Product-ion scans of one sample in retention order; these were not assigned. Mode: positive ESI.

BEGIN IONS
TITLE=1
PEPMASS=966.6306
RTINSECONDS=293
126.0239 3
236.0683 5
248.0989 3
264.0858 4
353.2385 5
354.1772 3
397.3038 5
502.2909 3
504.3129 32
505.3165 10
522.3242 100
523.2578 4
523.3317 40
524.3382 7
525.3229 4
540.3317 19
541.3394 6
558.3444 19
559.3508 6
560.3489 4
580.3239 3
END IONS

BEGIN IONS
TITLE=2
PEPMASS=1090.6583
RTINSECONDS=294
126.0225 7
236.0582 4
502.2877 5
504.3144 18
520.3010 4
522.1553 3
522.1873 3
522.3245 100
523.3280 31
524.3362 9
540.3352 34
541.3336 10
542.3321 5
558.3430 32
559.3381 7
580.3181 4
END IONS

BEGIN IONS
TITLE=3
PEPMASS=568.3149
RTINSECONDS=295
126.0214 21
148.0044 25
149.1303 6
159.1131 7
175.1437 8
187.1507 7
201.1606 15
204.0350 7
215.1773 10
236.0562 9
241.2023 7
264.0946 8
323.2687 8
379.2962 15
397.2894 6
504.3175 44
505.3185 13
506.3174 8
522.3228 67
523.3247 21
526.2917 8
544.3058 100
545.3135 28
546.2903 7
546.3104 9
561.2714 9
562.3150 33
563.3069 12
END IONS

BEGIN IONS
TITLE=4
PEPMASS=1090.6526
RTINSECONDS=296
236.0606 5
504.3169 15
505.3161 7
518.2935 3
522.3254 100
523.3274 28
524.3163 8
536.3022 5
540.3347 33
541.3399 10
558.2826 4
558.3420 16
559.3486 6
580.3263 4
END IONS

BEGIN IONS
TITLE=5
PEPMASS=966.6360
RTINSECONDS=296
504.3127 23
505.3161 8
522.3233 100
523.3264 32
524.3257 9
540.3342 23
541.3374 7
558.3442 20
559.3471 7
END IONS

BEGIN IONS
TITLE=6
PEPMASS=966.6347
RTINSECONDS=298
126.0222 3
264.0888 3
504.3128 22
505.3172 7
522.3234 100
523.3270 33
524.3250 9
540.3348 17
541.3390 5
558.3446 40
559.3503 13
560.3488 4
END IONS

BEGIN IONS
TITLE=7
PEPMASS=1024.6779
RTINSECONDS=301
504.3127 17
505.3172 7
522.3234 100
523.3271 31
524.3263 10
540.3338 17
541.3361 5
558.3449 48
559.3488 17
560.3461 5
END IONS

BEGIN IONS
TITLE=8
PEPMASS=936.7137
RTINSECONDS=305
253.2033 7
325.2477 7
343.2623 12
361.2706 7
369.3095 10
381.3110 32
382.3091 10
395.2958 12
399.3184 36
400.3287 12
413.2429 15
413.3014 100
414.3083 31
417.3341 19
431.2165 13
431.3144 94
432.3167 32
433.3123 9
449.2629 9
449.3272 17
453.3605 10
467.3361 10
470.3793 8
484.3666 39
485.3714 11
489.3211 14
530.3286 7
602.3045 7
END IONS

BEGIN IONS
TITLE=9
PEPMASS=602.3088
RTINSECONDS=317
98.0639 7
130.0565 7
133.0914 6
145.0991 14
146.0273 7
147.1029 6
169.9807 7
184.0700 11
187.1498 6
201.1662 7
213.1642 7
226.0093 14
253.1916 7
255.2030 6
276.0425 7
283.2544 7
351.2859 11
370.0964 8
437.1230 6
530.2933 10
544.2596 8
546.2050 6
548.3407 6
550.3069 9
552.3012 8
600.2299 7
600.2913 8
602.3089 100
END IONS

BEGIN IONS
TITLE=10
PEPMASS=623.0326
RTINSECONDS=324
269.9361 5
287.9491 5
289.9442 8
290.9260 5
311.9482 5
329.9644 4
331.9506 11
351.9547 9
352.9475 4
353.9514 5
373.9624 6
393.9717 24
395.9605 5
411.9796 5
413.9787 17
415.9675 13
416.9639 4
455.9860 20
457.9831 6
475.9915 26
477.9874 38
478.9919 4
540.0067 100
541.0024 12
558.0190 35
559.0170 4
602.0295 4
623.0330 90
END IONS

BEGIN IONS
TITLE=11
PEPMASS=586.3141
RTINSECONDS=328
145.1056 3
147.9931 2
149.1294 2
159.1112 3
161.1390 4
169.9561 3
169.9906 5
184.0770 4
211.1480 3
225.1712 3
226.0129 7
253.2002 3
255.2043 3
278.1420 5
279.2043 3
365.2642 4
366.2813 2
374.1231 2
405.3095 3
407.3344 3
408.3337 4
530.2778 3
530.3422 3
532.3448 15
533.3491 7
534.3625 3
584.3024 25
586.3178 100
END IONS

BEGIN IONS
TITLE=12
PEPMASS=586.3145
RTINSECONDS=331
105.0708 2
122.0311 1
145.0620 1
149.0662 1
162.1206 2
166.0340 1
175.1503 3
177.0665 1
217.1177 2
228.9866 1
254.9796 1
284.2285 1
297.2505 1
311.2064 1
339.2589 2
343.3178 1
363.1518 1
373.9805 1
428.3477 1
460.3164 1
506.3329 2
533.3726 2
558.0186 1
568.2831 2
580.2876 1
584.2763 3
584.3007 4
586.3156 100
END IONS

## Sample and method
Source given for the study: animalia
MS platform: maXis
Preparation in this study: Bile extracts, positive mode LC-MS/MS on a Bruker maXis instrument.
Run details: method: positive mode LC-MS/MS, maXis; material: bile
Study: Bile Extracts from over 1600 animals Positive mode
